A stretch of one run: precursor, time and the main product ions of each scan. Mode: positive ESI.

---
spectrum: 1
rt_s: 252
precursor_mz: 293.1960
mzs: [109.0749, 115.0437, 154.8979, 160.9973, 173.0730, 193.1242, 198.0150, 209.1396, 212.1019, 220.1328, 230.1058, 248.1181, 252.9505, 257.1185]
intensities: [156, 147, 150, 152, 154, 200, 240, 154, 374, 159, 1000, 279, 163, 313]

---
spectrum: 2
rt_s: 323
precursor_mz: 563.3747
mzs: [127.1171, 177.0596, 229.1351, 246.1266, 281.1090, 307.9780, 337.1026, 391.2497, 426.9443, 447.2908, 451.2219, 465.2810, 503.0475, 563.3743]
intensities: [155, 143, 152, 148, 136, 164, 132, 141, 150, 155, 180, 132, 146, 1000]

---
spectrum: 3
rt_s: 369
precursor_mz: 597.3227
mzs: [97.1121, 125.0994, 171.1092, 227.1280, 263.1002, 323.0828, 409.2235, 437.2025, 438.2190, 439.2224, 497.1712, 507.9509, 595.3369, 597.3220]
intensities: [110, 151, 105, 154, 142, 134, 231, 162, 232, 137, 109, 115, 120, 1000]

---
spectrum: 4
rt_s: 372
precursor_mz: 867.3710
mzs: [180.1947, 343.9175, 403.9057, 437.1892, 450.0747, 450.4375, 451.2617, 453.0201, 453.1669, 454.1682, 455.1699, 655.0569, 735.0929, 813.4127]
intensities: [39, 42, 36, 55, 40, 45, 65, 33, 1000, 347, 191, 35, 34, 36]

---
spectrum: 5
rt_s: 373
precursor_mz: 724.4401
mzs: [103.0471, 111.0894, 165.0946, 335.0547, 379.2110, 387.2349, 390.1860, 435.8926, 437.1920, 438.1924, 439.2137, 453.1674, 499.2753, 626.2645]
intensities: [98, 113, 97, 89, 82, 98, 94, 103, 1000, 289, 100, 112, 83, 95]

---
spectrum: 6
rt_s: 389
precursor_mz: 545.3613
mzs: [109.0726, 230.2108, 233.0788, 265.0060, 265.1322, 267.1103, 273.1510, 337.1059, 338.1268, 351.9373, 451.0450, 505.3290, 543.3350, 545.3646]
intensities: [94, 81, 104, 87, 78, 88, 77, 319, 95, 73, 78, 74, 83, 1000]

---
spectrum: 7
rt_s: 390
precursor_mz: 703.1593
mzs: [210.1155, 239.1294, 267.0469, 274.1078, 337.1062, 371.0707, 371.1440, 389.0459, 390.0473, 391.0441, 407.0565, 408.0610, 409.0512, 701.4257]
intensities: [79, 89, 76, 73, 111, 73, 85, 253, 107, 283, 1000, 317, 315, 76]

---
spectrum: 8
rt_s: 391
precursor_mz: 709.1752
mzs: [151.1137, 300.1345, 337.1047, 338.1096, 339.2515, 386.0342, 392.0571, 399.0769, 409.0527, 410.0573, 411.0539, 411.0813, 417.0852, 675.4467]
intensities: [46, 53, 1000, 254, 45, 46, 56, 103, 69, 133, 60, 65, 49, 49]

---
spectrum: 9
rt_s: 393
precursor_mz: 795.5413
mzs: [108.0640, 117.0949, 133.1048, 139.9581, 166.0995, 223.1391, 337.1064, 338.1061, 361.1934, 464.7842, 475.1134, 586.9636, 621.2935, 795.5428]
intensities: [161, 158, 133, 131, 140, 117, 122, 135, 128, 151, 119, 126, 119, 1000]

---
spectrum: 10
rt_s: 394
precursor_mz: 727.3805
mzs: [184.0412, 268.0792, 277.2234, 327.2120, 337.1004, 338.1127, 347.0505, 377.2348, 412.1731, 447.0475, 538.3375, 629.3513, 681.4477, 721.3386]
intensities: [240, 145, 166, 186, 1000, 291, 161, 166, 161, 145, 168, 166, 151, 151]

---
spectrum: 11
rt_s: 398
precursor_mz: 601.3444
mzs: [142.0825, 168.1088, 187.0874, 204.0769, 227.1356, 233.1424, 295.1104, 321.1668, 323.1579, 324.1621, 369.2468, 398.2761, 425.2458, 460.0947]
intensities: [64, 67, 90, 72, 66, 68, 64, 70, 1000, 266, 65, 72, 99, 116]

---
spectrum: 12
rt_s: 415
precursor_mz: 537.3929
mzs: [111.1228, 131.0922, 149.0627, 159.1244, 209.1171, 225.0169, 347.1118, 347.1501, 369.1632, 417.1422, 419.0221, 522.7753, 534.3676, 537.3980]
intensities: [535, 509, 649, 544, 500, 597, 535, 500, 562, 544, 614, 597, 772, 1000]

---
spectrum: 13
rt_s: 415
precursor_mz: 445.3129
mzs: [173.0650, 185.0108, 186.8811, 246.8698, 269.1122, 335.1454, 353.2104, 354.0889, 403.2470, 419.1785, 420.1762, 437.1839, 437.2671, 445.3134]
intensities: [144, 116, 112, 120, 129, 118, 116, 118, 118, 153, 196, 178, 133, 1000]

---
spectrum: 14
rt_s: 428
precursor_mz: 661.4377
mzs: [134.1112, 136.0703, 179.9066, 207.1068, 219.1015, 247.2025, 267.1695, 289.2327, 324.7358, 327.1942, 479.1388, 521.3080, 572.2623, 661.4457]
intensities: [144, 139, 191, 144, 144, 244, 141, 148, 144, 171, 169, 148, 164, 1000]

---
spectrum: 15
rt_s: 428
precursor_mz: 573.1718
mzs: [227.1284, 233.0829, 234.0875, 243.0121, 261.1083, 289.0299, 303.1520, 349.2390, 381.0861, 390.9358, 451.1381, 456.9792, 517.0459, 573.1707]
intensities: [142, 225, 93, 90, 84, 84, 93, 115, 117, 86, 101, 96, 89, 1000]

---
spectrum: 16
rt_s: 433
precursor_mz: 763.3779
mzs: [155.0140, 169.7986, 262.9970, 321.1419, 365.1355, 365.7031, 366.1454, 371.1631, 419.2374, 421.2324, 422.2340, 423.2421, 726.4946, 758.1494]
intensities: [75, 73, 80, 150, 312, 89, 111, 70, 127, 1000, 225, 140, 81, 72]

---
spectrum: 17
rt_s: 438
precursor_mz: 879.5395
mzs: [123.0558, 261.2557, 275.1980, 311.6624, 365.1342, 365.3038, 366.1388, 366.2124, 367.1457, 495.2977, 502.1920, 537.3993, 538.3890, 618.3633]
intensities: [70, 104, 84, 70, 1000, 90, 273, 94, 114, 90, 68, 112, 128, 73]

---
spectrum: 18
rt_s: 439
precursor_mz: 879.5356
mzs: [123.0888, 209.1368, 243.0923, 247.2005, 294.8304, 354.8704, 365.1344, 366.1408, 366.1765, 534.2997, 537.3983, 538.3937, 539.3984, 540.3961]
intensities: [78, 89, 68, 69, 77, 78, 1000, 256, 86, 118, 227, 121, 108, 68]

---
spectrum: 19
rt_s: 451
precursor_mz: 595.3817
mzs: [47.0378, 137.0228, 182.0435, 228.0178, 301.0105, 315.1437, 315.2021, 319.2230, 391.2982, 403.1757, 407.2331, 480.9035, 553.4609, 595.3773]
intensities: [146, 164, 151, 153, 162, 148, 153, 197, 148, 134, 144, 144, 201, 1000]

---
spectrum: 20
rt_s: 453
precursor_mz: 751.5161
mzs: [239.1264, 255.0220, 283.0324, 310.9964, 345.2422, 359.2318, 363.9453, 473.2870, 533.2855, 602.7642, 627.2340, 729.4340, 735.4271, 751.5159]
intensities: [116, 140, 121, 121, 116, 119, 114, 123, 127, 142, 131, 127, 123, 1000]

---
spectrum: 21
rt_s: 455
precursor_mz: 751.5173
mzs: [133.0888, 242.9439, 250.8143, 283.2631, 336.8431, 354.9270, 367.2139, 399.1934, 407.2604, 419.0259, 552.3334, 587.2962, 730.4543, 751.5195]
intensities: [143, 115, 111, 111, 119, 115, 117, 119, 117, 117, 121, 146, 115, 1000]

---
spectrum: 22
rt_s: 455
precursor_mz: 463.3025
mzs: [112.0571, 116.0070, 139.1270, 183.1041, 200.9795, 204.0799, 265.1258, 267.1493, 289.1549, 323.1973, 327.2193, 347.2358, 354.1560, 463.2997]
intensities: [105, 94, 91, 94, 89, 111, 86, 100, 89, 89, 85, 91, 91, 1000]

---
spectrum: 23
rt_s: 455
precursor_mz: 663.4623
mzs: [80.9568, 115.0435, 133.0039, 184.0800, 275.1753, 283.0424, 305.1419, 319.2143, 322.2402, 323.2652, 532.7393, 545.2876, 609.4345, 663.4602]
intensities: [108, 147, 121, 123, 108, 117, 106, 164, 106, 106, 134, 143, 123, 1000]

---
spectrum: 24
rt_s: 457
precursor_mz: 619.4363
mzs: [57.9926, 62.9716, 117.0948, 121.0334, 124.0433, 151.1161, 187.1498, 325.2227, 332.9685, 470.5227, 479.3384, 617.1479, 617.2911, 619.4308]
intensities: [144, 102, 102, 144, 118, 124, 122, 107, 168, 111, 107, 122, 104, 1000]

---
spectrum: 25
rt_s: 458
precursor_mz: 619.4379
mzs: [72.0527, 119.0907, 216.0227, 219.1042, 250.7416, 256.0766, 289.9765, 319.2210, 321.2415, 323.1862, 391.1672, 391.3009, 498.2351, 619.4363]
intensities: [100, 124, 97, 94, 107, 115, 93, 93, 105, 91, 91, 97, 104, 1000]

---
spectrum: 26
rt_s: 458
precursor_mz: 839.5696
mzs: [133.0961, 177.0517, 177.1152, 337.2222, 355.1214, 371.2432, 538.3989, 557.0753, 577.3611, 637.3250, 721.1619, 768.4791, 837.3802, 839.5648]
intensities: [135, 107, 100, 122, 115, 100, 109, 111, 100, 113, 105, 103, 100, 1000]

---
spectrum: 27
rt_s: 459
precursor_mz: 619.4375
mzs: [151.1381, 165.1146, 234.9518, 241.9285, 260.1293, 272.0710, 364.2522, 385.1870, 437.2182, 523.8022, 559.4193, 585.2309, 617.4207, 619.4355]
intensities: [104, 104, 99, 104, 97, 97, 93, 97, 94, 90, 109, 105, 112, 1000]

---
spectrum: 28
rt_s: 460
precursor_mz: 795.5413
mzs: [89.0655, 117.0971, 133.1034, 142.9535, 177.1075, 265.2132, 492.9123, 493.2831, 538.4053, 571.0029, 575.2049, 647.3516, 791.5724, 795.5443]
intensities: [88, 91, 160, 93, 98, 112, 88, 91, 150, 100, 91, 88, 91, 1000]

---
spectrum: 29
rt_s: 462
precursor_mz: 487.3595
mzs: [115.0626, 165.1351, 177.1206, 187.0820, 195.1052, 213.1663, 218.9279, 329.1891, 359.1412, 371.1631, 386.1436, 434.2374, 485.3352, 487.3593]
intensities: [88, 144, 107, 84, 113, 91, 110, 94, 86, 89, 86, 93, 100, 1000]

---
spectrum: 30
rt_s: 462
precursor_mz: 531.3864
mzs: [89.0147, 143.0211, 144.0225, 145.0159, 170.9662, 210.1472, 216.0316, 216.1368, 265.1095, 275.1653, 298.1713, 333.1683, 421.1852, 531.3859]
intensities: [139, 146, 127, 77, 79, 80, 93, 77, 89, 77, 89, 72, 77, 1000]

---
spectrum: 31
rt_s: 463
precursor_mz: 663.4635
mzs: [143.1080, 181.1218, 207.1383, 209.1256, 231.1740, 274.1541, 281.1295, 298.1887, 363.2430, 385.2460, 399.3206, 554.2787, 634.6640, 663.4638]
intensities: [62, 53, 54, 54, 61, 48, 49, 51, 54, 64, 51, 49, 49, 1000]

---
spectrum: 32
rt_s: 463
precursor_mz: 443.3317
mzs: [100.0884, 107.0889, 133.1095, 138.0880, 153.0553, 183.0692, 191.1139, 193.1224, 213.1142, 236.1480, 254.1435, 385.1805, 392.0450, 443.3344]
intensities: [133, 103, 99, 119, 99, 137, 113, 107, 125, 105, 101, 115, 139, 1000]

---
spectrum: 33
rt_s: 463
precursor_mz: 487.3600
mzs: [139.0682, 161.0257, 191.1249, 213.0156, 214.9667, 228.2397, 236.1358, 253.0040, 299.1265, 319.1292, 371.1557, 420.1906, 485.3332, 487.3594]
intensities: [121, 104, 114, 112, 108, 102, 102, 106, 139, 104, 101, 101, 186, 1000]

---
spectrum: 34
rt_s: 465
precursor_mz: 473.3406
mzs: [129.1130, 135.0035, 241.1544, 269.1579, 332.1027, 332.1389, 368.2433, 394.1142, 415.1289, 417.2498, 438.4400, 439.1312, 455.1244, 473.3435]
intensities: [56, 63, 92, 71, 64, 59, 54, 52, 54, 57, 51, 63, 52, 1000]

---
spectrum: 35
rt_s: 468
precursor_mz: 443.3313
mzs: [105.0785, 134.1225, 152.1465, 153.0944, 165.0934, 179.1048, 195.1328, 198.0565, 234.1146, 325.1153, 338.6877, 370.3859, 441.1991, 443.3332]
intensities: [88, 80, 83, 83, 185, 84, 80, 76, 109, 73, 84, 83, 122, 1000]

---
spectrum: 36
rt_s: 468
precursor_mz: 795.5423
mzs: [99.1281, 184.0870, 212.0821, 243.1389, 269.0694, 272.1694, 282.8348, 283.2562, 291.2032, 307.2112, 367.2479, 537.3992, 793.4875, 795.5436]
intensities: [150, 123, 129, 121, 121, 143, 137, 123, 131, 125, 141, 152, 299, 1000]

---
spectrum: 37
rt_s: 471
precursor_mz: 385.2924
mzs: [95.0918, 105.0788, 119.0932, 122.0418, 149.1365, 185.0300, 198.9336, 207.0671, 269.1289, 269.2659, 324.3280, 325.3320, 348.2905, 385.2914]
intensities: [68, 94, 87, 70, 79, 71, 64, 91, 74, 72, 275, 79, 78, 1000]

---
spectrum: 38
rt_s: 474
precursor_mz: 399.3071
mzs: [109.0686, 111.0704, 114.0968, 145.9685, 153.1316, 163.9853, 166.9307, 226.1424, 227.1359, 269.2721, 296.3040, 344.2459, 365.3196, 399.3081]
intensities: [84, 109, 116, 91, 89, 107, 133, 86, 97, 86, 171, 91, 89, 1000]

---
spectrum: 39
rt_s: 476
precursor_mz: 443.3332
mzs: [115.9686, 179.0709, 210.1475, 230.1297, 231.0352, 241.0177, 259.0376, 280.1623, 315.0976, 325.3418, 333.1101, 371.1469, 389.1708, 443.3332]
intensities: [27, 87, 23, 26, 23, 25, 76, 23, 102, 31, 27, 32, 63, 1000]

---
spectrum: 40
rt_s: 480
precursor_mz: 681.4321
mzs: [115.9687, 302.8411, 325.2019, 356.2808, 357.2420, 377.2703, 378.2555, 391.6914, 396.8463, 415.2670, 562.3630, 565.9702, 619.3837, 681.4306]
intensities: [125, 142, 117, 167, 127, 133, 150, 172, 144, 119, 119, 129, 161, 1000]

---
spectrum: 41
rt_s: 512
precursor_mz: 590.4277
mzs: [87.0530, 108.0928, 117.0982, 137.1131, 222.8899, 224.0131, 233.1782, 286.1747, 303.2456, 333.2085, 334.2180, 419.2783, 576.9944, 588.4484]
intensities: [735, 1000, 625, 273, 273, 273, 293, 273, 277, 289, 367, 320, 270, 266]

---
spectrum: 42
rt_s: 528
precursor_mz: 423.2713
mzs: [126.1018, 150.0283, 162.1322, 164.2066, 171.0701, 171.1429, 226.9590, 227.2615, 303.1276, 307.2461, 355.2977, 367.2328, 376.2817, 423.2732]
intensities: [148, 131, 139, 131, 131, 141, 160, 129, 146, 131, 190, 134, 148, 1000]

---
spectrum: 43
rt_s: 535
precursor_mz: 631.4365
mzs: [86.1042, 177.0916, 196.0699, 331.2228, 335.1270, 405.3211, 416.9776, 421.3118, 447.2902, 455.2556, 532.3356, 588.2263, 628.4214, 631.4384]
intensities: [166, 135, 115, 115, 170, 115, 131, 117, 269, 150, 115, 121, 162, 1000]

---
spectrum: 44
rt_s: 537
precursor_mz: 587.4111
mzs: [136.0935, 175.1317, 205.1719, 214.1224, 233.1184, 262.1726, 280.1522, 418.2197, 421.2511, 422.2561, 422.2877, 530.3444, 585.3885, 587.4106]
intensities: [123, 123, 140, 162, 138, 144, 183, 132, 235, 190, 185, 272, 138, 1000]

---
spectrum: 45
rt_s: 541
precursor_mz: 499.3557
mzs: [81.0803, 85.0709, 153.1316, 178.1010, 179.1211, 209.1775, 223.1008, 325.1696, 335.2186, 336.2215, 413.2600, 436.1580, 497.3333, 499.3571]
intensities: [116, 116, 103, 135, 102, 136, 105, 109, 512, 136, 105, 116, 128, 1000]

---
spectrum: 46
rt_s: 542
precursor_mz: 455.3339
mzs: [95.0936, 109.0686, 122.1097, 128.9979, 168.1143, 181.0524, 207.0670, 250.3144, 264.9255, 271.1740, 316.1571, 363.3241, 374.1992, 455.3315]
intensities: [132, 141, 158, 162, 130, 151, 98, 100, 98, 119, 98, 130, 126, 1000]

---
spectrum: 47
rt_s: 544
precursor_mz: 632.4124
mzs: [223.1008, 251.0959, 306.1362, 310.1630, 348.1500, 460.2684, 461.2643, 519.2682, 520.2940, 572.3942, 573.3986, 630.3956, 630.4437, 632.4103]
intensities: [112, 152, 92, 90, 92, 237, 96, 109, 165, 290, 98, 180, 110, 1000]

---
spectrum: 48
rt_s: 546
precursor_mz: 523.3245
mzs: [107.9733, 140.0689, 179.1078, 227.2050, 264.1291, 268.8190, 282.1338, 349.1873, 353.0612, 392.2540, 411.2011, 441.3550, 521.3121, 523.3218]
intensities: [150, 141, 188, 134, 210, 143, 125, 132, 130, 136, 132, 172, 242, 1000]

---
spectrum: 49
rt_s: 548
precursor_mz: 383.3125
mzs: [81.0802, 95.0916, 96.1022, 121.1057, 123.1274, 139.1130, 185.0946, 214.1398, 315.2244, 320.3270, 324.3282, 377.2196, 381.3286, 383.3111]
intensities: [121, 113, 162, 105, 121, 105, 89, 130, 93, 132, 237, 130, 144, 1000]

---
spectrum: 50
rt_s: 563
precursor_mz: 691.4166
mzs: [99.9810, 184.0711, 262.2338, 265.1162, 289.2294, 329.1953, 334.1926, 389.2463, 397.8365, 446.1919, 505.3368, 563.3682, 689.5045, 691.4179]
intensities: [100, 88, 86, 109, 80, 86, 85, 92, 79, 102, 89, 130, 105, 1000]

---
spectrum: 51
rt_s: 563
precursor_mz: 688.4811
mzs: [157.1263, 175.1357, 195.1109, 215.1494, 233.1716, 279.1254, 280.1239, 281.1262, 445.1858, 446.1925, 501.2475, 557.3085, 563.3704, 686.4594]
intensities: [258, 308, 211, 263, 251, 189, 189, 238, 1000, 489, 285, 186, 248, 377]

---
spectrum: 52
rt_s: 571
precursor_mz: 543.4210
mzs: [137.0654, 156.0710, 157.0714, 165.0641, 183.0699, 207.0676, 220.0972, 257.2649, 258.1391, 263.1326, 370.2656, 371.2657, 372.2672, 543.4202]
intensities: [154, 217, 197, 232, 371, 221, 161, 178, 163, 156, 187, 167, 230, 1000]

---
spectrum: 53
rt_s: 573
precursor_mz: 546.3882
mzs: [139.0403, 139.0785, 167.0780, 183.0672, 185.0844, 186.0896, 222.1131, 282.1436, 325.0882, 434.2467, 437.2180, 543.4221, 544.3586, 544.4193]
intensities: [259, 324, 540, 531, 1000, 222, 210, 210, 293, 435, 299, 1000, 330, 512]

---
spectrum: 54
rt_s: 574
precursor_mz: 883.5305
mzs: [231.9393, 233.1882, 357.1402, 391.2190, 415.1734, 473.2698, 492.9831, 551.3495, 574.3997, 582.2280, 637.3110, 879.5910, 881.6042, 883.5292]
intensities: [99, 95, 97, 96, 103, 99, 111, 83, 88, 96, 83, 95, 88, 1000]

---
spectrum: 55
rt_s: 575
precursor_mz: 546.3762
mzs: [151.1160, 155.0781, 165.0568, 183.0683, 185.0824, 377.1979, 434.1500, 434.2480, 437.2095, 459.7065, 543.4158, 544.3566, 544.4283, 546.3752]
intensities: [74, 79, 124, 281, 108, 130, 76, 202, 130, 83, 239, 237, 79, 1000]

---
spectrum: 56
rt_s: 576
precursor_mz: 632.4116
mzs: [142.9417, 211.1010, 266.1395, 267.1423, 293.1707, 308.1494, 308.1950, 431.3679, 516.3352, 520.2863, 572.3939, 573.3963, 630.3973, 632.4095]
intensities: [125, 168, 410, 153, 366, 125, 119, 134, 213, 132, 358, 158, 272, 1000]

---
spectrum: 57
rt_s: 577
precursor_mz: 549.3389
mzs: [165.0540, 167.0742, 183.0681, 201.0786, 319.1531, 377.1918, 434.2461, 437.2169, 438.2182, 489.3120, 490.3113, 546.3739, 547.3740, 549.3359]
intensities: [552, 322, 998, 239, 247, 204, 327, 534, 333, 247, 276, 944, 507, 1000]

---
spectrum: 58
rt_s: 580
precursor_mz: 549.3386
mzs: [97.0671, 137.0648, 147.0474, 165.0603, 183.0699, 194.1342, 376.1825, 377.1930, 437.2180, 489.3153, 546.3851, 547.3878, 547.3979, 549.3377]
intensities: [157, 492, 141, 380, 564, 141, 366, 213, 231, 347, 253, 155, 237, 1000]

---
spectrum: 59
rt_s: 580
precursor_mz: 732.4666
mzs: [161.1417, 184.0772, 201.0810, 247.0853, 260.1691, 272.0025, 336.1780, 620.3365, 621.3534, 672.4398, 687.4359, 728.9971, 729.4931, 732.4631]
intensities: [142, 527, 137, 183, 178, 135, 151, 181, 147, 245, 158, 224, 204, 1000]

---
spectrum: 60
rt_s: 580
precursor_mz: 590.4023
mzs: [182.1290, 182.9051, 193.1224, 204.8047, 219.0574, 245.1300, 311.2896, 327.3453, 366.1418, 401.2534, 421.2283, 478.2727, 588.5374, 590.4000]
intensities: [86, 93, 80, 88, 79, 81, 167, 97, 83, 83, 90, 191, 80, 1000]

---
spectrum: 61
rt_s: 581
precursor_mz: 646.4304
mzs: [109.1121, 137.0156, 203.1071, 223.0998, 262.1427, 280.1552, 283.1194, 291.1663, 532.2795, 534.2987, 586.4028, 589.3799, 644.4195, 646.4293]
intensities: [87, 72, 71, 120, 86, 130, 82, 71, 80, 121, 148, 84, 155, 1000]

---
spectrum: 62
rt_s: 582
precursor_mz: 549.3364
mzs: [137.0651, 182.1689, 183.0656, 293.1731, 295.1973, 295.2275, 376.1884, 434.2574, 437.2127, 489.3161, 546.3705, 546.4615, 547.3752, 549.3354]
intensities: [156, 118, 145, 290, 154, 134, 199, 176, 142, 305, 158, 117, 210, 1000]

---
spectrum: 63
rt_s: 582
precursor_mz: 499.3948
mzs: [90.9813, 107.9750, 140.0732, 158.9686, 165.0940, 210.0806, 221.1123, 240.2276, 255.9683, 317.2385, 326.2342, 365.8355, 397.2290, 499.3947]
intensities: [79, 79, 95, 82, 82, 102, 90, 75, 97, 75, 110, 86, 75, 1000]

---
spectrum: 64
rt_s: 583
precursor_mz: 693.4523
mzs: [97.0749, 155.1105, 191.1110, 207.0838, 222.1158, 227.1257, 253.0733, 430.0885, 437.2110, 505.3499, 506.3433, 523.1475, 691.4553, 693.4525]
intensities: [83, 132, 77, 70, 67, 68, 76, 68, 188, 124, 101, 68, 260, 1000]

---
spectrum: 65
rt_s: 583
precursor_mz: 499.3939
mzs: [97.1121, 117.0756, 156.9902, 157.0973, 184.8944, 197.0843, 199.1182, 211.9491, 235.1348, 311.2487, 351.1769, 447.3178, 454.2338, 499.3936]
intensities: [109, 75, 95, 78, 116, 75, 78, 102, 88, 84, 77, 84, 136, 1000]

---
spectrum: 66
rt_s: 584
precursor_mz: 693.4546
mzs: [110.0776, 123.0824, 210.0264, 211.0992, 227.1284, 242.2829, 345.2243, 437.2076, 505.3506, 506.3527, 600.5216, 691.4468, 691.5317, 693.4547]
intensities: [56, 56, 56, 95, 142, 54, 74, 121, 68, 102, 59, 170, 74, 1000]

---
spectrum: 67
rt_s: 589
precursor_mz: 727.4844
mzs: [288.1561, 316.2142, 339.2823, 361.2082, 362.2205, 388.2484, 477.3163, 500.3697, 555.3578, 560.4003, 561.3898, 685.4354, 686.4352, 727.4820]
intensities: [82, 82, 116, 164, 76, 122, 90, 69, 91, 77, 100, 1000, 496, 341]

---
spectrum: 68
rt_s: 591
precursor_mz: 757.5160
mzs: [117.0964, 184.0754, 186.1250, 233.1784, 273.1824, 339.2958, 367.3201, 369.3344, 390.2719, 392.2907, 490.3272, 617.5904, 618.5841, 757.5126]
intensities: [556, 284, 675, 205, 268, 177, 951, 432, 286, 290, 270, 191, 262, 1000]

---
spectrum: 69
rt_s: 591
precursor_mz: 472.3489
mzs: [91.0648, 115.9706, 135.0519, 136.1166, 153.0597, 155.0737, 155.1062, 171.0674, 174.0888, 210.1183, 244.1908, 280.2333, 362.2280, 363.2351]
intensities: [476, 387, 881, 410, 1000, 601, 666, 637, 399, 464, 494, 405, 881, 536]

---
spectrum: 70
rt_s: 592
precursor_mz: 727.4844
mzs: [337.1055, 361.2106, 362.2156, 379.2266, 388.2439, 413.2661, 560.3907, 561.3906, 667.4821, 685.4331, 685.5440, 686.4365, 687.4398, 727.4841]
intensities: [53, 60, 48, 58, 57, 79, 63, 53, 53, 1000, 62, 623, 134, 282]

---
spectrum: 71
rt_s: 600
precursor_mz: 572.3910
mzs: [193.1198, 202.1239, 220.1354, 247.1092, 248.1290, 249.1314, 250.1393, 266.1360, 331.2365, 400.2452, 461.2896, 461.3679, 512.3751, 572.3908]
intensities: [112, 81, 84, 82, 242, 89, 85, 208, 80, 95, 95, 90, 161, 1000]

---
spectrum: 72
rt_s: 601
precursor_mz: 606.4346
mzs: [189.1329, 190.1296, 217.1278, 235.1351, 258.1510, 267.2636, 276.1595, 322.1634, 336.1830, 382.1840, 434.2896, 448.3095, 494.3105, 606.4341]
intensities: [320, 329, 345, 552, 662, 248, 1000, 301, 655, 230, 361, 333, 476, 717]

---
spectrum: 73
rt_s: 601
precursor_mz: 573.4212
mzs: [161.0587, 177.0931, 202.1265, 220.1348, 241.0755, 248.0925, 248.1304, 377.2480, 400.2532, 460.2612, 461.2968, 462.2995, 571.4195, 573.4227]
intensities: [93, 168, 96, 108, 105, 216, 171, 98, 99, 91, 226, 190, 110, 1000]

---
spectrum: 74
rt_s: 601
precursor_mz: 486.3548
mzs: [135.0823, 176.0064, 176.0671, 200.1523, 244.0984, 250.1794, 262.1079, 374.2276, 375.0768, 375.2353, 425.3823, 445.3061, 483.3742, 486.3561]
intensities: [155, 140, 142, 144, 190, 131, 142, 262, 146, 234, 140, 142, 148, 1000]

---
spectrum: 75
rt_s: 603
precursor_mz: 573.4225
mzs: [99.0908, 177.0907, 195.1001, 239.0562, 241.0777, 247.1097, 248.0976, 293.1511, 331.2330, 360.2149, 461.3032, 462.3020, 571.4182, 573.4239]
intensities: [196, 362, 156, 147, 180, 200, 207, 156, 262, 173, 224, 333, 244, 1000]

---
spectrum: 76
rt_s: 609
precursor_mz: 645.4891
mzs: [205.1092, 235.1393, 275.1819, 298.9546, 340.9747, 420.3780, 485.0923, 509.3724, 579.3745, 582.3928, 621.1799, 643.4437, 643.4840, 645.4937]
intensities: [148, 106, 116, 106, 106, 110, 114, 110, 114, 112, 146, 108, 96, 1000]

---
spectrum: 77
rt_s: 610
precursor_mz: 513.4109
mzs: [162.9103, 167.1208, 177.1657, 209.1113, 289.7841, 343.1365, 363.7824, 383.9829, 406.8996, 423.1828, 479.7004, 508.7984, 511.4174, 513.4119]
intensities: [44, 46, 42, 42, 42, 46, 37, 54, 39, 39, 46, 38, 40, 1000]

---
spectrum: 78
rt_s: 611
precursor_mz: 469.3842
mzs: [68.0295, 119.1060, 121.1122, 125.0705, 149.1362, 296.3583, 303.1035, 365.1939, 389.3730, 423.0558, 433.8938, 466.6848, 467.8191, 469.3846]
intensities: [40, 38, 40, 37, 32, 34, 34, 38, 34, 34, 36, 36, 33, 1000]

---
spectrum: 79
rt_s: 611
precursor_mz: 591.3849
mzs: [165.0568, 184.0763, 193.0500, 202.1648, 207.1039, 211.0603, 213.0763, 285.1291, 310.3104, 419.2368, 479.2615, 481.2729, 589.4214, 591.3824]
intensities: [120, 89, 136, 80, 81, 188, 183, 112, 286, 135, 123, 318, 135, 1000]

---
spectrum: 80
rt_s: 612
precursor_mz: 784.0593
mzs: [97.0729, 101.1070, 124.0918, 157.1083, 184.0752, 216.1456, 233.1730, 235.1653, 247.1289, 273.2233, 331.2228, 389.3259, 663.4576, 784.0676]
intensities: [139, 149, 1000, 169, 193, 145, 203, 141, 161, 139, 137, 139, 267, 175]

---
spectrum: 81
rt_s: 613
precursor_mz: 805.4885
mzs: [205.1207, 415.1740, 416.1787, 471.2372, 472.2413, 473.2354, 527.2988, 528.3036, 563.2341, 564.2365, 581.2357, 582.2354, 620.2869, 676.3533]
intensities: [160, 1000, 194, 755, 552, 169, 776, 153, 223, 150, 168, 320, 168, 233]

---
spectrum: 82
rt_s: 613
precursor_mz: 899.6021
mzs: [87.0531, 203.1311, 219.1765, 219.2151, 220.1831, 402.1940, 511.3127, 645.3508, 676.5898, 681.4378, 693.4465, 798.9082, 814.5306, 899.6024]
intensities: [44, 54, 272, 46, 87, 53, 41, 41, 47, 41, 44, 44, 42, 1000]

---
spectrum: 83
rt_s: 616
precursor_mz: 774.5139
mzs: [116.0844, 150.8601, 156.1201, 184.0741, 244.1636, 261.1680, 334.1669, 335.1459, 455.3542, 712.4847, 714.4927, 715.4930, 772.5006, 774.5140]
intensities: [49, 51, 49, 53, 54, 49, 108, 61, 56, 69, 116, 70, 121, 1000]

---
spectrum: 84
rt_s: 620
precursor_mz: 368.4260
mzs: [168.9198, 176.0040, 183.1854, 211.2069, 239.1303, 250.2489, 254.1601, 309.3101, 324.3299, 325.3318, 349.3368, 350.3332, 350.4225, 368.4278]
intensities: [56, 91, 69, 64, 67, 75, 56, 69, 235, 78, 96, 86, 66, 1000]

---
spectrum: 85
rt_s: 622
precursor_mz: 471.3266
mzs: [97.1124, 143.0109, 209.1376, 242.1644, 261.1604, 313.1006, 324.8083, 357.1485, 379.1689, 404.9542, 413.2406, 452.3561, 469.3853, 471.3326]
intensities: [150, 148, 146, 115, 128, 126, 126, 115, 124, 124, 146, 117, 161, 1000]

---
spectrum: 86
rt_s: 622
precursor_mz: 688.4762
mzs: [216.1396, 251.0939, 262.1395, 308.1517, 309.1527, 516.3306, 574.3253, 576.3485, 628.4527, 629.4610, 632.4399, 685.4344, 686.4531, 688.4766]
intensities: [37, 148, 43, 107, 47, 111, 36, 66, 124, 65, 48, 270, 240, 1000]

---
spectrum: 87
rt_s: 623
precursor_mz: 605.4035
mzs: [244.1357, 256.8257, 259.8384, 290.1381, 322.1721, 436.2583, 490.3143, 493.2859, 493.3990, 602.4357, 602.4751, 603.4069, 603.4651, 605.3987]
intensities: [144, 148, 144, 178, 162, 148, 156, 191, 152, 304, 205, 1000, 178, 649]

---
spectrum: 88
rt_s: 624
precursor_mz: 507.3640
mzs: [87.0531, 140.9337, 168.0809, 211.0679, 283.1254, 301.1416, 339.1169, 395.2361, 395.2917, 396.2457, 504.3118, 504.3788, 505.3422, 507.3671]
intensities: [127, 108, 129, 140, 121, 112, 106, 227, 104, 170, 108, 106, 250, 1000]

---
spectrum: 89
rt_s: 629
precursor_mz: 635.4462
mzs: [106.9717, 149.1337, 157.1272, 158.9689, 200.1237, 284.8127, 409.1834, 521.3050, 522.3087, 523.3255, 524.3212, 632.4053, 633.4292, 635.4488]
intensities: [131, 139, 141, 127, 158, 222, 277, 314, 146, 222, 283, 183, 553, 1000]

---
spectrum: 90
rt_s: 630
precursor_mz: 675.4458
mzs: [118.1037, 157.1234, 215.1510, 229.1444, 251.0631, 337.1206, 473.1442, 543.3814, 590.9485, 605.8622, 621.3978, 672.4809, 673.5145, 675.4528]
intensities: [149, 180, 163, 147, 154, 158, 149, 147, 149, 169, 151, 209, 198, 1000]

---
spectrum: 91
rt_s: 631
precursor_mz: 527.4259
mzs: [103.0469, 181.9520, 190.9023, 197.1039, 231.9937, 247.0383, 283.1126, 285.8484, 390.2875, 470.3766, 485.3023, 525.2911, 525.5739, 527.4277]
intensities: [159, 124, 133, 115, 124, 130, 141, 122, 120, 122, 137, 133, 156, 1000]

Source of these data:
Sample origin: Mus musculus
MS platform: maXis
Preparation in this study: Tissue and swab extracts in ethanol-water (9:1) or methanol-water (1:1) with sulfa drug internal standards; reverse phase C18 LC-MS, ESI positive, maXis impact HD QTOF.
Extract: ethanol-water (9:1)
Method: extraction ethanol-water (9:1); C18 positive ESI
Sex: female
Genotype: germ free
Health: healthy
Dataset: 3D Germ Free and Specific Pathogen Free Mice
